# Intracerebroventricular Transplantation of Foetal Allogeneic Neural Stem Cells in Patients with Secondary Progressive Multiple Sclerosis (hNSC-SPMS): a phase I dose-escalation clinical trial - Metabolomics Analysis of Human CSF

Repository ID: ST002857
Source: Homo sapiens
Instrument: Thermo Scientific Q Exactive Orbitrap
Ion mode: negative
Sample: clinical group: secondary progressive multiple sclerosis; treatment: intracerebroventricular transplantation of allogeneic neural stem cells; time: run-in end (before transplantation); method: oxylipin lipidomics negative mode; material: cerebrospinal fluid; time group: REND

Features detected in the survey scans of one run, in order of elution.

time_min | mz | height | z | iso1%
1.50 | 329.9536 | 1.8e5 | 1 | 18
1.50 | 291.8852 | 8.8e4 | - | -
1.50 | 175.9589 | 2.3e4 | - | -
1.50 | 393.9436 | 2.2e4 | - | -
1.51 | 146.9225 | 6.8e4 | - | -
1.51 | 331.8561 | 3.6e4 | - | -
1.51 | 150.0552 | 2.8e4 | - | -
1.51 | 252.1356 | 2.7e4 | - | -
1.51 | 319.9247 | 2.6e4 | - | -
1.51 | 180.9234 | 2.5e4 | - | -
1.51 | 369.9849 | 2.3e4 | - | -
1.52 | 255.9529 | 5.3e4 | - | -
1.52 | 168.1135 | 5.1e4 | - | -
1.52 | 182.0817 | 3.6e4 | - | -
1.52 | 407.9308 | 2.8e4 | - | -
1.53 | 156.9985 | 2.2e4 | - | -
1.54 | 227.0936 | 2.3e4 | - | -
1.54 | 190.9493 | 2.2e4 | - | -
1.55 | 182.0929 | 8.4e4 | - | -
1.56 | 208.1089 | 7.6e4 | - | -
1.56 | 210.1245 | 2.8e4 | - | -
1.56 | 199.1084 | 2.3e4 | - | -
1.57 | 126.0550 | 1.5e5 | - | -
1.57 | 146.9224 | 6.8e4 | - | -
1.57 | 224.1040 | 3.4e4 | - | -
1.57 | 215.8684 | 2.8e4 | - | -
1.57 | 223.1087 | 2.6e4 | - | -
1.57 | 124.8901 | 2.4e4 | - | -
1.57 | 447.0646 | 2.2e4 | - | -
1.58 | 134.9869 | 2.1e4 | - | -
1.58 | 187.9412 | 2.7e4 | - | -
1.59 | 152.8941 | 2.6e4 | - | -
1.59 | 594.1238 | 2.4e4 | - | -
1.59 | 164.8354 | 2.3e4 | - | -
1.60 | 131.0703 | 1.4e5 | - | -
1.60 | 183.0770 | 7.0e4 | - | -
1.60 | 170.0928 | 4.3e4 | - | -
1.60 | 190.0981 | 9.6e4 | - | -
1.60 | 199.8046 | 3.7e4 | - | -
1.60 | 161.0713 | 3.6e4 | - | -
